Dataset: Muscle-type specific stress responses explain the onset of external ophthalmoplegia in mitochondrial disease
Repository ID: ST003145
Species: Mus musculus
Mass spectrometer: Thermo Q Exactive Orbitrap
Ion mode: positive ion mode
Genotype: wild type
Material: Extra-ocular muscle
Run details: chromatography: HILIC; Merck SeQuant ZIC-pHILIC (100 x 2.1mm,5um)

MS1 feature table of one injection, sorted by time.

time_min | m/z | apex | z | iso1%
3.16 | 115.123 | 1.6e5 | - | -
3.16 | 140.143 | 1.4e5 | - | -
3.16 | 246.134 | 1.2e5 | - | -
3.16 | 194.081 | 1.1e5 | - | -
3.17 | 86.060 | 6.1e5 | - | -
3.17 | 124.039 | 4.9e5 | - | -
3.17 | 194.056 | 3.7e5 | - | -
3.17 | 123.040 | 2.9e5 | - | -
3.17 | 140.071 | 2.5e5 | - | -
3.17 | 312.201 | 1.6e5 | - | -
3.17 | 258.074 | 1.2e5 | - | -
3.17 | 214.144 | 1.1e5 | - | -
3.17 | 193.122 | 1.0e5 | - | -
3.19 | 250.051 | 7.3e5 | - | -
3.19 | 234.077 | 5.1e5 | - | -
3.19 | 150.112 | 4.7e5 | - | -
3.19 | 183.113 | 1.5e5 | - | -
3.19 | 59.073 | 1.3e5 | - | -
3.21 | 224.128 | 1.2e6 | - | -
3.21 | 327.008 | 4.3e5 | - | -
3.21 | 358.207 | 3.8e5 | - | -
3.23 | 139.123 | 3.1e5 | - | -
3.23 | 218.243 | 2.1e5 | - | -
3.23 | 73.016 | 1.3e5 | - | -
3.23 | 133.101 | 1.3e5 | - | -
3.27 | 174.022 | 1.1e5 | - | -
3.29 | 208.064 | 1.9e6 | - | -
3.29 | 166.107 | 3.7e5 | - | -
3.29 | 143.082 | 1.9e5 | - | -
3.29 | 135.080 | 1.3e5 | - | -
3.31 | 61.040 | 4.1e5 | - | -
3.31 | 210.059 | 1.3e5 | - | -
3.31 | 56.013 | 1.2e5 | - | -
3.31 | 188.100 | 1.1e5 | - | -
3.33 | 279.137 | 1.8e5 | - | -
3.33 | 273.106 | 1.5e5 | - | -
3.33 | 278.150 | 1.2e5 | - | -
3.33 | 186.058 | 1.1e5 | - | -
3.35 | 218.125 | 2.5e5 | - | -
3.35 | 164.107 | 1.5e5 | - | -
3.37 | 189.112 | 1.2e5 | - | -
3.37 | 177.041 | 1.1e5 | - | -
3.37 | 123.044 | 9.8e4 | - | -
3.39 | 218.220 | 1.9e6 | - | -
3.39 | 219.209 | 1.2e6 | - | -
3.39 | 123.050 | 5.3e5 | - | -
3.39 | 176.164 | 3.0e5 | - | -
3.39 | 120.056 | 2.4e5 | - | -
3.39 | 224.149 | 2.3e5 | - | -
3.39 | 245.138 | 1.9e5 | - | -
3.39 | 170.089 | 1.7e5 | - | -
3.39 | 130.050 | 1.5e5 | - | -
3.39 | 316.248 | 1.4e5 | - | -
3.39 | 120.091 | 1.3e5 | - | -
3.39 | 212.165 | 1.2e5 | - | -
3.41 | 204.123 | 1.5e6 | - | -
3.41 | 187.096 | 1.3e6 | - | -
3.41 | 218.299 | 3.3e5 | - | -
3.41 | 255.065 | 2.8e5 | - | -
3.41 | 218.236 | 2.6e5 | - | -
3.41 | 349.081 | 1.8e5 | - | -
3.43 | 210.149 | 8.7e5 | 1 | 15
3.43 | 311.125 | 8.6e5 | - | -
3.43 | 112.087 | 1.6e5 | - | -
3.43 | 123.068 | 1.3e5 | - | -
3.45 | 221.170 | 2.2e6 | - | -
3.45 | 200.201 | 9.4e5 | - | -
3.45 | 162.058 | 6.2e5 | - | -
3.45 | 239.079 | 3.3e5 | - | -
3.45 | 212.059 | 2.7e5 | - | -
3.45 | 402.212 | 1.8e5 | - | -
3.45 | 71.085 | 1.4e5 | - | -
3.45 | 105.055 | 1.1e5 | - | -
3.45 | 113.060 | 9.9e4 | - | -
3.47 | 243.088 | 1.3e6 | 1 | 18
3.47 | 336.202 | 1.5e5 | - | -
3.47 | 205.127 | 1.3e5 | - | -
3.48 | 123.050 | 1.1e6 | - | -
3.48 | 227.093 | 7.3e5 | - | -
3.48 | 328.152 | 3.7e5 | - | -
3.48 | 149.081 | 2.5e5 | - | -
3.48 | 218.553 | 1.7e5 | - | -
3.48 | 161.117 | 1.6e5 | - | -
3.48 | 176.092 | 1.6e5 | - | -
3.48 | 194.081 | 1.4e5 | - | -
3.48 | 198.113 | 1.3e5 | - | -
3.48 | 99.092 | 1.1e5 | - | -
3.50 | 218.197 | 1.1e6 | - | -
3.50 | 218.229 | 5.5e5 | - | -
3.50 | 218.297 | 4.3e5 | - | -
3.50 | 378.071 | 3.8e5 | - | -
3.50 | 419.315 | 2.2e5 | - | -
3.50 | 174.185 | 2.0e5 | - | -
3.50 | 142.159 | 2.0e5 | - | -
3.50 | 217.955 | 1.2e5 | - | -
3.52 | 218.222 | 2.1e6 | - | -
3.52 | 59.061 | 1.6e6 | - | -
3.52 | 303.074 | 1.3e6 | 1 | 11
3.52 | 199.056 | 1.1e6 | - | -
3.52 | 130.159 | 1.0e6 | - | -
3.52 | 201.110 | 5.7e5 | - | -
3.52 | 75.100 | 3.3e5 | - | -
3.52 | 119.060 | 2.5e5 | - | -
3.52 | 146.060 | 2.2e5 | - | -
3.52 | 270.154 | 1.7e5 | - | -
3.52 | 138.055 | 1.5e5 | - | -
3.52 | 226.128 | 1.2e5 | - | -
3.54 | 104.071 | 2.2e6 | - | -
3.54 | 371.315 | 1.8e5 | - | -
3.54 | 361.044 | 1.4e5 | - | -
3.56 | 195.076 | 4.6e5 | - | -
3.56 | 169.126 | 3.0e5 | - | -
3.56 | 218.188 | 2.1e5 | - | -
3.56 | 218.181 | 1.8e5 | - | -
3.56 | 296.207 | 1.6e5 | - | -
3.56 | 137.071 | 1.4e5 | - | -
3.56 | 218.556 | 1.3e5 | - | -
3.56 | 154.050 | 1.1e5 | - | -
3.58 | 123.059 | 1.2e6 | - | -
3.58 | 217.870 | 1.7e5 | - | -
3.60 | 273.131 | 1.6e5 | - | -
3.60 | 144.066 | 1.5e5 | - | -
3.60 | 239.128 | 1.5e5 | - | -
3.60 | 279.159 | 1.3e5 | - | -
3.60 | 113.071 | 1.1e5 | - | -
3.62 | 136.112 | 1.1e5 | - | -
3.64 | 123.051 | 1.1e6 | - | -
3.64 | 265.069 | 1.4e5 | - | -
3.64 | 252.152 | 1.4e5 | - | -
3.66 | 202.170 | 2.1e5 | - | -
3.66 | 124.039 | 1.9e5 | - | -
3.66 | 222.112 | 1.4e5 | - | -
3.66 | 246.134 | 1.2e5 | - | -
3.66 | 114.055 | 9.4e4 | - | -
3.68 | 153.066 | 4.1e5 | - | -
3.68 | 97.040 | 3.5e5 | - | -
3.68 | 95.060 | 1.4e5 | - | -
3.68 | 227.175 | 1.3e5 | - | -
3.68 | 332.185 | 1.2e5 | - | -
3.68 | 198.048 | 1.1e5 | - | -
3.68 | 149.096 | 1.1e5 | - | -
3.68 | 145.086 | 1.0e5 | - | -
3.68 | 164.092 | 9.5e4 | - | -
3.70 | 197.117 | 1.1e5 | - | -
3.70 | 208.133 | 1.1e5 | - | -
3.72 | 218.197 | 5.6e5 | - | -
3.72 | 74.060 | 4.2e5 | - | -
3.72 | 151.070 | 2.0e5 | - | -
3.72 | 218.177 | 1.5e5 | - | -
3.72 | 261.074 | 1.4e5 | - | -
3.72 | 268.175 | 1.1e5 | - | -
3.72 | 203.177 | 1.1e5 | - | -
3.72 | 255.065 | 9.7e4 | - | -
3.74 | 123.051 | 1.1e6 | - | -
3.74 | 90.055 | 6.3e5 | - | -
3.74 | 123.067 | 1.6e5 | - | -
3.74 | 111.055 | 1.2e5 | - | -
3.74 | 205.107 | 1.2e5 | - | -
3.74 | 100.112 | 9.7e4 | - | -
3.74 | 203.180 | 9.5e4 | - | -
3.76 | 196.170 | 7.2e5 | - | -
3.76 | 245.100 | 2.6e5 | - | -
3.76 | 218.295 | 1.9e5 | - | -
3.76 | 171.138 | 1.6e5 | - | -
3.76 | 67.029 | 1.2e5 | - | -
3.76 | 232.118 | 1.1e5 | - | -
3.76 | 98.060 | 1.0e5 | - | -
3.78 | 150.066 | 1.9e6 | - | -
3.78 | 229.071 | 1.9e5 | - | -
3.78 | 174.022 | 1.7e5 | - | -
3.78 | 304.175 | 1.3e5 | - | -
3.78 | 218.245 | 1.1e5 | - | -
3.78 | 195.138 | 1.0e5 | - | -
3.79 | 122.910 | 1.1e5 | - | -
3.79 | 139.050 | 9.4e4 | - | -
3.81 | 123.092 | 2.6e5 | - | -
3.81 | 300.180 | 1.1e5 | - | -
3.81 | 312.128 | 1.1e5 | - | -
3.81 | 261.121 | 1.0e5 | - | -
3.83 | 74.060 | 3.2e5 | - | -
3.83 | 123.069 | 2.2e5 | - | -
3.83 | 139.070 | 1.4e5 | - | -
3.83 | 197.154 | 1.1e5 | - | -
3.83 | 59.049 | 1.0e5 | - | -
3.83 | 172.169 | 1.0e5 | - | -
3.87 | 82.053 | 1.5e6 | 1 | 6
3.87 | 123.018 | 2.5e5 | - | -
3.87 | 391.284 | 1.7e5 | - | -
3.87 | 218.124 | 1.5e5 | - | -
3.87 | 124.062 | 1.4e5 | - | -
3.87 | 123.072 | 1.1e5 | - | -
3.87 | 127.087 | 1.0e5 | - | -
3.89 | 96.044 | 8.0e5 | - | -
3.89 | 73.016 | 1.1e5 | - | -
3.89 | 113.107 | 1.1e5 | - | -
3.89 | 117.091 | 1.1e5 | - | -
3.89 | 132.077 | 9.9e4 | - | -
3.89 | 152.107 | 9.3e4 | - | -
3.91 | 218.222 | 6.3e5 | - | -
3.91 | 235.154 | 1.4e5 | - | -
